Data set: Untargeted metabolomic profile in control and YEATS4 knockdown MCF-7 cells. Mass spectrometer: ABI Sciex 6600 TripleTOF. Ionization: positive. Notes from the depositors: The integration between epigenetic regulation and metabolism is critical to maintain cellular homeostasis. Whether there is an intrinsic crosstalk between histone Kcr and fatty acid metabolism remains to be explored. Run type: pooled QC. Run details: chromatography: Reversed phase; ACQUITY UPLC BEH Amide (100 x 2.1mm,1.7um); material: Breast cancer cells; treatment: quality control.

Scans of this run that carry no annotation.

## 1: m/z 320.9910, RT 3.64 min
mz <- c(56.959, 74.932, 82.994, 84.062, 85.036, 86.038, 87.040, 113.971, 126.011, 133.901, 135.945, 154.041, 158.932, 160.944, 172.014, 188.098, 191.996, 202.954, 210.003, 230.950, 237.996, 238.996)
abundance <- c(250, 999, 250, 250, 500, 500, 250, 250, 250, 250, 250, 250, 250, 250, 250, 250, 500, 749, 500, 500, 500, 500)

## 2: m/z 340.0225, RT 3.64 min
mz <- c(40.987, 60.053, 69.070, 74.933, 82.001, 83.090, 96.068, 97.036, 98.978, 100.108, 101.061, 109.100, 116.150, 124.993, 136.076, 146.030, 164.056, 166.109, 167.952, 168.952, 239.014, 256.970)
abundance <- c(333, 333, 666, 333, 333, 333, 333, 333, 333, 333, 333, 333, 333, 333, 333, 333, 333, 333, 333, 333, 999, 666)

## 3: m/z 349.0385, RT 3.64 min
mz <- c(48.955, 81.070, 147.085, 149.028, 152.075, 159.031, 162.128, 169.089, 186.945, 213.946, 215.072, 226.961, 238.002, 238.961, 240.999, 243.046, 249.237, 250.792, 258.961, 267.068, 314.286, 324.723)
abundance <- c(200, 200, 999, 200, 200, 400, 200, 200, 200, 200, 200, 200, 200, 200, 599, 200, 200, 200, 400, 400, 200, 200)

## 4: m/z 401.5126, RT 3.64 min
mz <- c(108.038, 128.918, 184.956, 202.964, 220.961, 222.956, 228.996, 229.969, 238.004, 238.953, 246.083, 252.040, 252.866, 256.973, 260.211, 267.107, 301.027, 311.991, 312.132, 319.975, 346.871, 384.143)
abundance <- c(250, 250, 250, 250, 250, 250, 250, 250, 250, 250, 250, 214, 214, 999, 250, 250, 250, 250, 250, 250, 250, 250)

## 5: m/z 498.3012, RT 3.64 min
mz <- c(42.965, 61.912, 88.047, 105.053, 106.050, 129.945, 155.011, 181.008, 200.055, 217.142, 239.007, 239.242, 256.968, 257.254, 270.996, 311.256, 312.281, 313.288, 320.131, 387.829, 393.253, 457.031)
abundance <- c(82, 82, 82, 82, 163, 82, 245, 82, 82, 82, 163, 82, 82, 82, 82, 82, 82, 999, 82, 163, 163, 163)

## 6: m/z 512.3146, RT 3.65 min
mz <- c(88.043, 89.058, 133.091, 169.080, 170.143, 171.946, 175.026, 177.119, 182.233, 189.123, 195.944, 199.993, 213.137, 227.022, 264.047, 313.293, 327.307, 340.301, 392.290, 411.030, 421.989, 512.316)
abundance <- c(313, 313, 313, 157, 157, 157, 157, 157, 157, 157, 157, 157, 313, 157, 313, 313, 999, 313, 313, 313, 470, 313)

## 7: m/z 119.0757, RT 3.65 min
mz <- c(43.005, 44.001, 45.953, 47.041, 48.075, 53.045, 58.890, 59.051, 59.929, 62.931, 63.092, 65.041, 66.045, 77.043, 91.058, 92.064, 96.963, 97.863, 102.048, 104.057, 110.071, 117.059)
abundance <- c(200, 171, 171, 171, 171, 171, 171, 400, 171, 200, 171, 200, 400, 400, 999, 599, 171, 171, 400, 200, 200, 200)

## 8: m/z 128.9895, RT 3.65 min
mz <- c(41.040, 41.912, 42.034, 43.055, 44.051, 45.008, 47.957, 49.913, 55.049, 56.050, 56.967, 61.074, 67.058, 68.050, 70.066, 76.882, 81.047, 82.053, 83.063, 84.081, 111.062, 118.068)
abundance <- c(59, 50, 117, 59, 59, 50, 50, 50, 50, 176, 999, 50, 59, 117, 117, 59, 176, 235, 59, 830, 117, 117)

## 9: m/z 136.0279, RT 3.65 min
mz <- c(65.015, 67.029, 77.040, 91.055, 92.026, 94.043, 109.056, 119.038)
abundance <- c(30, 60, 45, 75, 214, 75, 45, 999)

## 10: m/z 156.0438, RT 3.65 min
mz <- c(56.053, 56.965, 65.041, 68.050, 78.049, 81.046, 83.062, 91.055, 92.065, 93.046, 95.062, 102.048, 104.051, 110.074, 117.064, 118.067, 119.077, 121.080, 127.015, 139.016, 156.041)
abundance <- c(26, 39, 52, 26, 26, 39, 52, 644, 52, 52, 26, 65, 126, 128, 103, 999, 926, 26, 26, 39, 52)

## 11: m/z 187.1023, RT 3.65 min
mz <- c(40.023, 40.936, 43.054, 46.065, 56.965, 83.065, 85.027, 88.027, 91.055, 95.073, 96.049, 102.907, 106.046, 110.071, 113.002, 115.858, 118.065, 119.075, 142.063, 152.038, 170.072, 172.793)
abundance <- c(200, 171, 171, 200, 999, 400, 200, 200, 200, 400, 200, 200, 200, 200, 200, 200, 799, 599, 200, 200, 200, 200)

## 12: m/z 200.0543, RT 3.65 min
mz <- c(91.056, 98.978, 118.068, 119.077, 154.046)
abundance <- c(122, 26, 635, 731, 999)

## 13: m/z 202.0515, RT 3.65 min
mz <- c(91.056, 117.059, 118.068, 119.077, 154.048, 156.045)
abundance <- c(116, 22, 596, 746, 111, 999)

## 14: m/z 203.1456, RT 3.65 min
mz <- c(44.051, 69.070, 78.041, 86.098, 91.056, 92.059, 103.054, 118.068, 119.077, 120.079, 139.014, 140.020, 143.013, 144.011, 156.043, 157.049)
abundance <- c(27, 76, 21, 261, 64, 224, 21, 382, 942, 797, 27, 46, 21, 41, 813, 999)

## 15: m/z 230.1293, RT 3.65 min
mz <- c(54.987, 56.967, 86.099, 92.064, 98.977, 100.992, 110.976, 118.070, 119.069, 120.079, 125.977, 128.990, 143.003, 156.055, 157.047, 184.108, 212.118)
abundance <- c(47, 585, 32, 32, 999, 552, 32, 32, 79, 79, 32, 177, 32, 47, 298, 32, 47)

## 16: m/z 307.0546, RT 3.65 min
mz <- c(40.921, 51.911, 56.967, 67.056, 98.980, 100.990, 109.103, 128.985, 142.018, 156.050, 159.031, 162.126, 175.006, 184.093, 187.010, 189.957, 191.033, 204.953, 212.114, 213.022, 263.221, 307.053)
abundance <- c(333, 285, 666, 333, 999, 666, 333, 333, 333, 333, 333, 333, 666, 333, 333, 333, 666, 333, 333, 285, 333, 333)

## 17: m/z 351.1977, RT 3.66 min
mz <- c(42.033, 44.031, 81.046, 85.000, 122.075, 124.088, 126.034, 135.032, 149.088, 152.059, 156.048, 157.063, 170.068, 181.096, 188.951, 200.037, 212.116, 230.129, 254.110, 260.966, 268.010, 289.093)
abundance <- c(21, 21, 21, 21, 227, 21, 42, 42, 21, 175, 104, 62, 21, 21, 42, 21, 999, 455, 21, 21, 21, 21)

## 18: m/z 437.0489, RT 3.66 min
mz <- c(74.936, 82.000, 152.011, 154.043, 172.011, 173.026, 174.025, 190.026, 192.000, 210.001, 212.122, 230.131, 238.004, 256.023, 256.975, 270.980, 317.003, 347.015, 392.034, 396.001, 419.046, 437.052)
abundance <- c(127, 127, 42, 85, 42, 42, 42, 42, 85, 85, 211, 127, 999, 85, 127, 85, 127, 85, 85, 85, 169, 414)

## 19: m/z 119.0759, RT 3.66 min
mz <- c(47.050, 49.052, 52.017, 54.999, 59.050, 59.946, 63.912, 65.018, 66.044, 68.959, 71.105, 72.056, 74.009, 75.066, 76.036, 87.050, 90.041, 91.056, 92.064, 104.055, 117.067, 119.072)
abundance <- c(141, 141, 141, 141, 329, 141, 141, 165, 165, 141, 141, 141, 141, 141, 141, 165, 165, 999, 822, 165, 165, 329)

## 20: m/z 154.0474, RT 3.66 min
mz <- c(65.041, 91.056, 101.040, 102.048, 104.051, 117.059, 118.068, 119.075, 129.049, 154.045)
abundance <- c(35, 510, 21, 42, 84, 88, 999, 722, 20, 29)

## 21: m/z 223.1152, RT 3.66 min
mz <- c(41.927, 54.990, 65.039, 77.038, 79.062, 80.967, 83.002, 84.044, 91.055, 98.978, 99.982, 103.054, 107.051, 111.007, 117.055, 118.070, 119.080, 120.086, 131.051, 141.043, 149.029, 177.109)
abundance <- c(36, 36, 72, 108, 36, 36, 72, 36, 345, 627, 180, 290, 144, 72, 72, 358, 413, 999, 72, 72, 108, 72)

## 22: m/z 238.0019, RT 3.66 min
mz <- c(41.038, 44.051, 46.057, 57.073, 59.050, 67.985, 74.934, 75.945, 77.040, 80.048, 81.997, 87.047, 93.068, 96.997, 98.978, 111.954, 125.009, 126.054, 133.968, 145.011, 147.019, 147.966)
abundance <- c(136, 136, 136, 136, 136, 136, 999, 136, 136, 136, 407, 136, 136, 271, 271, 271, 271, 271, 271, 271, 271, 407)

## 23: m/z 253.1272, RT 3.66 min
mz <- c(56.965, 77.038, 100.993, 103.056, 120.083, 128.988, 129.991)
abundance <- c(48, 29, 55, 108, 999, 108, 38)

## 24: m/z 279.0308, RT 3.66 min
mz <- c(57.071, 74.932, 81.999, 98.978, 120.085, 121.034, 147.963, 149.026, 191.998, 201.052)
abundance <- c(143, 162, 30, 24, 61, 24, 30, 999, 24, 137)

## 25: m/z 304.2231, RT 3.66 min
mz <- c(57.036, 60.083, 83.085, 85.030, 97.107, 103.044, 125.098, 144.106, 145.055, 149.028, 154.052, 227.137)
abundance <- c(28, 46, 37, 999, 28, 28, 37, 50, 46, 59, 28, 28)

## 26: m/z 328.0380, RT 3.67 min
mz <- c(56.968, 60.057, 70.066, 72.079, 74.931, 81.999, 85.030, 98.991, 147.017, 154.937, 172.022, 191.994, 194.017, 196.950, 198.967, 202.026, 210.011, 212.022, 214.961, 215.152, 226.965, 238.002)
abundance <- c(84, 126, 126, 84, 126, 84, 168, 84, 84, 84, 84, 126, 84, 84, 210, 84, 84, 84, 999, 84, 84, 838)

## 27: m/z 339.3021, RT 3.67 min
mz <- c(55.056, 56.965, 57.071, 67.056, 69.073, 71.086, 74.932, 81.072, 81.999, 83.089, 93.074, 95.088, 97.104, 98.980, 121.108, 154.041, 172.009, 191.994, 210.005, 238.002, 248.993, 256.973)
abundance <- c(111, 166, 166, 166, 166, 111, 746, 111, 277, 166, 111, 111, 111, 221, 111, 111, 166, 544, 221, 999, 166, 397)

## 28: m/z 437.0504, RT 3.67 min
mz <- c(56.967, 74.931, 81.995, 136.046, 154.053, 172.018, 176.043, 180.970, 191.996, 219.993, 223.988, 238.000, 256.014, 256.977, 312.023, 317.000, 347.033, 392.039, 395.998, 414.016, 419.041, 437.046)
abundance <- c(39, 268, 39, 39, 39, 78, 39, 39, 155, 78, 78, 999, 117, 78, 194, 155, 78, 78, 117, 78, 78, 327)

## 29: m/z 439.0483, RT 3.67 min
mz <- c(76.928, 82.001, 84.005, 156.013, 158.865, 161.008, 172.020, 183.156, 191.996, 193.985, 212.006, 238.002, 238.998, 239.999, 256.016, 256.982, 302.810, 353.987, 397.997, 421.031, 437.038, 439.047)
abundance <- c(53, 53, 53, 53, 53, 53, 53, 106, 106, 106, 106, 540, 106, 999, 106, 106, 106, 106, 211, 106, 106, 465)

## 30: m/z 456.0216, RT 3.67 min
mz <- c(126.838, 185.021, 193.976, 199.826, 200.039, 210.990, 211.963, 238.009, 239.962, 257.969, 269.972, 274.992, 293.290, 298.793, 301.257, 320.974, 330.020, 337.987, 365.985, 384.008, 438.031, 456.025)
abundance <- c(75, 75, 75, 75, 75, 75, 75, 75, 226, 75, 151, 75, 75, 75, 75, 75, 75, 226, 802, 151, 151, 999)

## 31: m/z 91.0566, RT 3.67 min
mz <- c(40.008, 40.943, 41.064, 42.924, 45.003, 51.023, 51.952, 52.935, 55.021, 56.039, 57.912, 65.043, 67.035, 70.054, 74.009, 74.965, 77.911, 83.048, 91.059)
abundance <- c(428, 428, 428, 428, 428, 428, 428, 428, 428, 428, 428, 999, 428, 428, 428, 428, 428, 428, 999)

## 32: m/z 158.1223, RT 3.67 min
mz <- c(41.045, 42.035, 44.054, 46.066, 54.985, 56.050, 57.933, 58.066, 67.057, 68.054, 69.070, 70.068, 71.075, 71.953, 72.083, 84.081, 86.099, 98.101, 98.978, 102.057, 112.116, 158.125)
abundance <- c(44, 89, 89, 44, 89, 133, 44, 567, 89, 44, 44, 133, 222, 44, 44, 89, 177, 133, 234, 903, 89, 999)

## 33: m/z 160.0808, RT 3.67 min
mz <- c(43.021, 58.995, 72.083, 76.964, 86.009, 88.044, 91.052, 98.099, 98.978, 99.985, 100.959, 102.057, 105.073, 114.043, 115.052, 117.059, 119.974, 128.941, 132.091, 134.049, 155.890, 158.121)
abundance <- c(500, 500, 500, 500, 999, 500, 500, 999, 999, 500, 500, 500, 500, 999, 500, 999, 500, 500, 500, 500, 500, 999)

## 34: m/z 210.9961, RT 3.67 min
mz <- c(56.966, 100.992, 110.979, 128.990)
abundance <- c(999, 652, 73, 196)

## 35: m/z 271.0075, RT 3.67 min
mz <- c(56.966, 76.024, 98.981, 100.993, 110.982, 117.026, 123.069, 124.078, 128.988, 134.065, 136.076, 137.051, 140.077, 149.074, 150.061, 152.076, 163.094, 175.091, 175.989, 176.099, 198.985, 219.081)
abundance <- c(490, 33, 83, 755, 33, 33, 33, 33, 999, 164, 50, 33, 33, 50, 67, 485, 50, 83, 50, 119, 67, 83)

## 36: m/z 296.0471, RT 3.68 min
mz <- c(46.064, 56.964, 57.072, 74.931, 82.000, 87.040, 97.968, 100.990, 128.990, 134.054, 136.066, 139.976, 145.988, 146.997, 149.021, 150.062, 152.082, 168.080, 175.099, 176.117, 180.050, 238.004)
abundance <- c(200, 200, 200, 200, 200, 200, 200, 400, 999, 200, 200, 200, 200, 200, 400, 200, 200, 200, 400, 200, 599, 400)

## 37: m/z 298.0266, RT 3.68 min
mz <- c(56.967, 61.012, 74.932, 76.928, 81.999, 98.977, 111.973, 117.978, 131.955, 136.068, 144.998, 156.022, 174.035, 184.011, 191.992, 194.015, 210.013, 214.965, 219.997, 238.002, 253.005, 256.977)
abundance <- c(130, 43, 815, 86, 517, 999, 86, 86, 86, 405, 86, 86, 86, 86, 820, 86, 173, 86, 86, 659, 86, 259)

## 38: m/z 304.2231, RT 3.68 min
mz <- c(60.082, 83.089, 85.030, 97.105, 98.977, 103.042, 125.098, 144.106, 145.057, 154.046, 304.225)
abundance <- c(128, 24, 999, 54, 31, 31, 59, 39, 106, 24, 85)

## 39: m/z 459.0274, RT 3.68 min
mz <- c(60.080, 70.066, 85.031, 138.141, 144.113, 145.099, 154.053, 164.113, 168.948, 183.021, 200.069, 212.004, 213.987, 256.964, 278.956, 304.235, 338.977, 346.996, 368.987, 387.011, 423.058, 459.025)
abundance <- c(90, 180, 361, 90, 180, 90, 90, 90, 90, 90, 90, 90, 90, 180, 520, 180, 180, 180, 999, 271, 180, 760)

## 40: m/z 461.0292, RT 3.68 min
mz <- c(72.080, 86.098, 136.089, 154.038, 156.038, 184.084, 202.060, 211.115, 215.152, 223.248, 255.198, 262.071, 274.196, 278.961, 306.042, 320.974, 328.974, 336.008, 340.962, 368.218, 368.992, 459.031)
abundance <- c(999, 500, 500, 500, 500, 500, 500, 999, 500, 500, 500, 500, 500, 500, 500, 500, 500, 999, 500, 999, 999, 999)

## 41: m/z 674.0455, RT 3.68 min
mz <- c(41.051, 65.942, 148.139, 158.113, 180.862, 194.916, 237.902, 389.331, 446.894, 457.148, 474.904, 475.036, 490.048, 493.976, 494.164, 498.688, 553.987, 570.136, 584.004, 602.050, 613.984, 646.529)
abundance <- c(152, 130, 152, 152, 152, 152, 152, 152, 152, 152, 152, 152, 130, 152, 130, 130, 304, 152, 999, 152, 152, 152)

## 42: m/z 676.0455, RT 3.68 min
mz <- c(70.888, 204.858, 227.989, 249.992, 258.324, 361.253, 367.864, 410.403, 431.065, 447.262, 455.821, 462.292, 467.956, 545.331, 547.769, 568.020, 584.011, 585.010, 586.003, 604.024, 674.031, 676.046)
abundance <- c(97, 97, 97, 97, 97, 97, 97, 97, 97, 97, 97, 97, 97, 97, 97, 195, 195, 195, 487, 195, 195, 999)

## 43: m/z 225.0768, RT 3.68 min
mz <- c(56.967, 67.034, 70.068, 80.058, 82.069, 82.999, 86.006, 94.067, 96.084, 101.010, 101.950, 105.037, 109.079, 111.012, 124.027, 126.045, 153.054, 179.065, 180.080, 183.021, 197.080, 225.076)
abundance <- c(10, 10, 19, 10, 48, 78, 19, 29, 38, 97, 66, 19, 29, 38, 59, 19, 360, 29, 19, 19, 19, 999)

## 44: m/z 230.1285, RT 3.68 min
mz <- c(54.986, 56.967, 71.956, 76.955, 82.982, 85.017, 98.977, 100.993, 101.949, 103.962, 106.967, 111.016, 112.968, 116.053, 116.968, 122.946, 126.043, 126.974, 128.990, 153.057, 156.052, 225.079)
abundance <- c(42, 604, 21, 21, 21, 42, 999, 495, 21, 42, 42, 21, 21, 21, 21, 21, 63, 21, 196, 42, 42, 104)

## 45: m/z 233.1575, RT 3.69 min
mz <- c(41.041, 43.058, 44.052, 56.961, 70.066, 74.060, 82.998, 86.098, 98.981, 100.997, 102.057, 113.005, 120.068, 126.095, 127.028, 128.987, 130.036, 131.976, 145.044, 150.945, 190.164, 207.121)
abundance <- c(53, 46, 107, 53, 53, 107, 107, 999, 213, 107, 53, 53, 107, 53, 160, 107, 53, 53, 53, 46, 53, 53)

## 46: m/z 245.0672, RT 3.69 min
mz <- c(56.967, 57.986, 58.981, 61.980, 68.054, 80.051, 83.977, 86.098, 96.046, 100.992, 102.008, 102.969, 108.045, 112.051, 113.056, 114.041, 116.023, 128.992, 142.033, 148.152, 154.939, 217.867)
abundance <- c(165, 41, 82, 41, 41, 269, 82, 82, 82, 82, 124, 165, 82, 82, 124, 206, 82, 124, 999, 82, 165, 82)

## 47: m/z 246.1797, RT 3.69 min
mz <- c(60.082, 85.031)
abundance <- c(27, 999)

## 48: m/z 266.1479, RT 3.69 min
mz <- c(60.081, 85.031, 105.037, 136.064, 144.104)
abundance <- c(39, 999, 36, 27, 26)

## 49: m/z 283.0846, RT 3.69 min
mz <- c(85.031, 100.023, 136.068, 148.067, 150.059, 177.070, 178.076, 184.049, 266.095)
abundance <- c(68, 33, 999, 26, 64, 26, 26, 26, 37)

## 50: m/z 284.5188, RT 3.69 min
mz <- c(40.961, 45.034, 67.035, 85.974, 89.062, 92.026, 100.024, 118.071, 131.031, 136.066, 137.064, 140.074, 147.964, 150.057, 152.061, 177.072, 184.962, 217.096, 226.115, 248.029, 256.806, 266.093)
abundance <- c(93, 93, 93, 93, 93, 93, 93, 93, 93, 999, 278, 185, 93, 185, 93, 185, 185, 93, 93, 93, 93, 185)

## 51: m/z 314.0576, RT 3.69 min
mz <- c(71.091, 93.070, 97.035, 116.079, 122.955, 126.022, 127.020, 136.066, 137.048, 147.964, 151.064, 167.008, 183.006, 197.967, 198.795, 200.992, 210.003, 218.002, 242.037, 261.223, 270.025, 291.836)
abundance <- c(200, 200, 200, 200, 200, 200, 200, 400, 999, 200, 200, 200, 400, 200, 200, 200, 200, 200, 200, 200, 200, 200)

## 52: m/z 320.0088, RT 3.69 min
mz <- c(55.981, 56.973, 60.959, 67.983, 72.084, 74.930, 79.980, 81.999, 86.097, 98.975, 100.107, 104.055, 143.122, 172.011, 176.980, 190.023, 191.996, 202.026, 210.009, 219.993, 223.984, 238.002)
abundance <- c(102, 51, 51, 102, 102, 897, 51, 582, 51, 102, 51, 51, 102, 203, 102, 102, 735, 102, 254, 203, 153, 999)

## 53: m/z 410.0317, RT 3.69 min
mz <- c(74.934, 84.062, 146.986, 160.933, 192.000, 210.968, 211.973, 219.945, 238.004, 256.016, 257.191, 272.138, 277.993, 279.993, 291.970, 304.792, 308.957, 311.780, 320.005, 328.034, 338.008, 342.914)
abundance <- c(666, 333, 333, 333, 333, 333, 333, 333, 999, 333, 333, 333, 666, 333, 333, 333, 666, 333, 999, 333, 666, 333)

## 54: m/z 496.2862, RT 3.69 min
mz <- c(42.934, 81.069, 83.087, 88.042, 97.044, 106.058, 149.141, 154.041, 155.019, 173.028, 185.073, 190.168, 200.065, 201.012, 219.212, 235.158, 239.083, 279.945, 299.958, 311.274, 318.265, 324.268)
abundance <- c(56, 56, 56, 112, 56, 56, 56, 56, 112, 56, 56, 56, 56, 112, 112, 56, 56, 56, 56, 999, 56, 169)

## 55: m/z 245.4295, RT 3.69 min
mz <- c(60.083, 85.031)
abundance <- c(40, 999)

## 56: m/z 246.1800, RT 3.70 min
mz <- c(60.082, 85.031)
abundance <- c(26, 999)

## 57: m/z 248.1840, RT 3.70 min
mz <- c(57.070, 60.081, 85.031, 86.034, 87.036)
abundance <- c(24, 29, 999, 75, 99)

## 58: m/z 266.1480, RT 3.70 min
mz <- c(60.080, 85.030, 105.035, 134.036, 136.064, 207.071)
abundance <- c(27, 999, 50, 36, 70, 47)

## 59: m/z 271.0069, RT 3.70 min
mz <- c(56.966, 60.083, 85.028, 98.978, 100.992, 105.038, 110.976, 122.066, 124.078, 128.988, 134.060, 138.955, 144.109, 147.000, 149.072, 150.059, 152.075, 175.097, 176.099, 198.981, 219.085, 237.099)
abundance <- c(156, 29, 339, 59, 502, 44, 29, 29, 29, 999, 173, 29, 29, 29, 59, 59, 447, 44, 102, 59, 73, 44)

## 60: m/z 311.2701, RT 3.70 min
mz <- c(41.039, 47.975, 55.060, 57.036, 67.060, 69.070, 79.055, 81.071, 82.071, 83.088, 95.088, 96.064, 97.101, 98.978, 100.118, 100.995, 107.091, 128.988, 135.122, 176.103, 182.985, 265.000)
abundance <- c(250, 250, 250, 500, 250, 749, 250, 500, 250, 749, 250, 250, 500, 250, 250, 999, 250, 999, 500, 500, 500, 500)

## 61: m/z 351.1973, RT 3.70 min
mz <- c(122.078, 126.037, 152.063, 156.055, 184.950, 188.941, 212.114, 218.956, 226.965, 230.131, 260.967, 351.195)
abundance <- c(266, 28, 28, 123, 42, 42, 999, 28, 28, 691, 28, 28)

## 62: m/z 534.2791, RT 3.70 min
mz <- c(72.084, 91.089, 122.072, 156.045, 159.024, 185.099, 212.114, 223.198, 230.131, 233.140, 243.149, 251.117, 256.167, 266.072, 280.981, 281.997, 284.156, 297.842, 358.196, 360.753, 429.202, 504.240)
abundance <- c(200, 200, 599, 200, 200, 400, 999, 200, 599, 200, 200, 400, 400, 200, 200, 200, 400, 200, 200, 200, 400, 400)

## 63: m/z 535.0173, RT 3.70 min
mz <- c(72.080, 73.087, 167.061, 185.097, 235.906, 251.108, 256.182, 264.790, 266.074, 284.163, 284.279, 295.682, 336.333, 354.942, 357.231, 372.947, 383.772, 384.965, 414.983, 444.982, 474.984, 492.996)
abundance <- c(44, 44, 44, 44, 44, 44, 44, 44, 44, 44, 44, 44, 44, 88, 44, 44, 44, 431, 131, 175, 999, 131)
